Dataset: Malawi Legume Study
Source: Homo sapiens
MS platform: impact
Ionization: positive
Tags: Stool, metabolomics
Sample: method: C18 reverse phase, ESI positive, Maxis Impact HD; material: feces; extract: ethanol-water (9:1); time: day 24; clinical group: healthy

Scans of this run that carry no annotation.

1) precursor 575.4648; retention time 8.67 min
strong (>30%): 575.466
medium (5-30%): 87.042 95.087 131.039 226.953 300.293 321.238 357.266 384.785 554.522 568.642 572.039 573.362 573.496
weak (<5%): 200.949 336.933 337.084 434.377

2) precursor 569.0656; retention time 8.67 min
strong (>30%): 81.031 117.092 175.132 186.123 195.116 215.154 226.955 233.176 244.167 267.182 269.070 282.279 303.815 310.326 421.324 441.330 545.525 567.385

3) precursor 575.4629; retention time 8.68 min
strong (>30%): 575.462
medium (5-30%): 131.037 179.147 181.054 200.948 204.124 262.854 295.225 321.237 491.272 504.435 563.059 573.373 573.492
weak (<5%): 87.045 229.251 315.189 337.107

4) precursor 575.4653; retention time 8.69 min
strong (>30%): 575.462
medium (5-30%): 321.241 573.350 573.489
weak (<5%): 82.945 90.978 158.966 263.239 293.206 322.252 323.255 329.155 357.279 504.430 554.519 572.284 572.393 573.455

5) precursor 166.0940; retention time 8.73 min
strong (>30%): 124.087
medium (5-30%): 84.046 125.076 148.086

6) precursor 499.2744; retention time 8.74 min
strong (>30%): 499.276
medium (5-30%): 87.041 101.070 123.048 148.022 158.966 166.083 169.028 184.886 259.207 271.290 302.819 347.201 388.853 465.290 496.336 496.739 497.378

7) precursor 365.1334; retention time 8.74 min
strong (>30%): 365.133
medium (5-30%): 83.045 90.978 139.072 143.087 184.888 209.114 223.063 226.958 252.853 252.877
weak (<5%): 192.097 206.987 226.905 251.141 307.169 309.157 363.179

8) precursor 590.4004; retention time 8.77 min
strong (>30%): 587.547 588.554 590.396
medium (5-30%): 81.032 117.088 184.896 186.124 207.145 215.143 233.174 259.014 274.125 286.857 429.289 474.737 587.960
weak (<5%): 175.132 544.478

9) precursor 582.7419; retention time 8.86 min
strong (>30%): 83.086 115.074 117.091 118.093 124.084 175.140 198.163 263.240 264.249 267.184 279.201 279.231 281.184 281.253 284.297 429.301 579.442 579.893

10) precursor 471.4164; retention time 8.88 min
strong (>30%): 151.006 162.897 164.902 184.885 243.865 253.170 265.256 268.821 284.817 336.932 358.159 419.303 469.289 469.330 469.369
medium (5-30%): 128.954 148.013 417.375

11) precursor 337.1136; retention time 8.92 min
strong (>30%): 89.062 137.061 138.991 142.075 167.928 169.031 191.089 221.113 233.114 255.151 276.081 277.179 335.312
medium (5-30%): 148.085 205.089 239.131 257.256 318.199

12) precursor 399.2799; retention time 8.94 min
strong (>30%): 85.026 133.088 142.099 162.993 184.896 185.887 201.024 231.953 233.021 263.961 297.185 341.220 356.131 379.248 397.184 397.260 397.291 397.335
